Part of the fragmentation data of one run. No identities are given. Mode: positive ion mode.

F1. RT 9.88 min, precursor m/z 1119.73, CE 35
++++ (>50%): m/z 1038.25
+++ (15-50%): m/z 1075.37
++ (4-15%): m/z 928.33

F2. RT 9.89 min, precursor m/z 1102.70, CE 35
++++ (>50%): m/z 665.29; 666.32
+++ (15-50%): m/z 485.34; 486.23; 647.30; 648.34; 1044.48; 1084.63
++ (4-15%): m/z 607.19; 892.28

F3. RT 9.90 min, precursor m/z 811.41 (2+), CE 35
++++ (>50%): m/z 736.66
+++ (15-50%): m/z 679.78; 680.49; 737.50
++ (4-15%): m/z 666.15; 722.71; 787.85; 788.51; 1164.49; 1165.61

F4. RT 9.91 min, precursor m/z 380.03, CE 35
++++ (>50%): m/z 311.95

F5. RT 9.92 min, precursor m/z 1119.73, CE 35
++++ (>50%): m/z 761.79; 1008.56

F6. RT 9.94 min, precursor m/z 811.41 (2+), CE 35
++++ (>50%): m/z 736.73
+++ (15-50%): m/z 680.46; 737.50; 788.35
++ (4-15%): m/z 666.48; 679.76; 722.77; 789.01; 1164.53; 1165.54

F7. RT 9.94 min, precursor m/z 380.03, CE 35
++++ (>50%): m/z 311.99

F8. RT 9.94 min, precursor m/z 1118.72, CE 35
++++ (>50%): m/z 656.07; 909.35
++ (4-15%): m/z 1091.51

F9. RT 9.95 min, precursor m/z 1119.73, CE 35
++++ (>50%): m/z 681.59

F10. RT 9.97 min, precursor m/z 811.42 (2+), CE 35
++++ (>50%): m/z 680.11; 736.60
+++ (15-50%): m/z 722.70; 737.46; 788.12
++ (4-15%): m/z 666.09; 680.98; 1065.46; 1164.59; 1165.59

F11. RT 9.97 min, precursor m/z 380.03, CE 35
++++ (>50%): m/z 311.96

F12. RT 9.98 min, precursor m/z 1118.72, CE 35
++++ (>50%): m/z 909.49

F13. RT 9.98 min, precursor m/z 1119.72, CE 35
++++ (>50%): m/z 339.33; 1092.96; 1099.87
+++ (15-50%): m/z 759.30; 1088.55

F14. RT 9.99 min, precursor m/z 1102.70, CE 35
++++ (>50%): m/z 665.27; 666.27
+++ (15-50%): m/z 485.28; 486.25; 647.26; 648.23; 1044.57; 1084.55
++ (4-15%): m/z 892.55; 1083.57

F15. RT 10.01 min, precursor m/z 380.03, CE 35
++++ (>50%): m/z 311.94

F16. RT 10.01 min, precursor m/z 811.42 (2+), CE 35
++++ (>50%): m/z 680.10; 736.30; 737.03
+++ (15-50%): m/z 722.70; 788.13; 1164.53; 1165.54
++ (4-15%): m/z 665.85; 680.96; 793.64

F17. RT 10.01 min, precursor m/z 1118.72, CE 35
++++ (>50%): m/z 539.20; 668.90; 778.54

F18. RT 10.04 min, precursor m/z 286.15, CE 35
++++ (>50%): m/z 269.03
+++ (15-50%): m/z 123.24; 150.18; 223.96; 244.28; 245.01; 268.12
++ (4-15%): m/z 198.19; 226.20; 241.24

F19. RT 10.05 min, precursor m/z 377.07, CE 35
++++ (>50%): m/z 309.00
+++ (15-50%): m/z 307.96

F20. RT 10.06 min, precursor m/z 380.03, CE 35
++++ (>50%): m/z 311.95

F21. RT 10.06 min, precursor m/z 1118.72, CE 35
++++ (>50%): m/z 1100.71

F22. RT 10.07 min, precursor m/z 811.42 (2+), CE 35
++++ (>50%): m/z 736.61
+++ (15-50%): m/z 680.10; 737.58; 788.16; 1164.57
++ (4-15%): m/z 666.46; 681.03; 722.70; 1065.51; 1165.59

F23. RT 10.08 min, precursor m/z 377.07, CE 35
++++ (>50%): m/z 308.98
+++ (15-50%): m/z 308.02

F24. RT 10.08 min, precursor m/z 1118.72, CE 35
++++ (>50%): m/z 1091.91

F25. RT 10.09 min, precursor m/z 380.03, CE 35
++++ (>50%): m/z 311.92

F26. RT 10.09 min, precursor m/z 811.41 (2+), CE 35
++++ (>50%): m/z 736.76
+++ (15-50%): m/z 679.81; 680.57
++ (4-15%): m/z 666.17; 723.09; 788.55; 1065.51; 1164.58; 1165.55; 1222.53

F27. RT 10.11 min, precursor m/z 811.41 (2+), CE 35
++++ (>50%): m/z 680.12; 736.35; 737.02
+++ (15-50%): m/z 680.92; 722.66; 788.64; 1164.52; 1165.60
++ (4-15%): m/z 666.22; 793.57

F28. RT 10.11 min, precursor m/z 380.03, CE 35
++++ (>50%): m/z 311.95

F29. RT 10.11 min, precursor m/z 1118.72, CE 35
++++ (>50%): m/z 1100.22
+++ (15-50%): m/z 615.47

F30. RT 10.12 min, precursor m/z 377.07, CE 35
++++ (>50%): m/z 309.05
+++ (15-50%): m/z 308.12
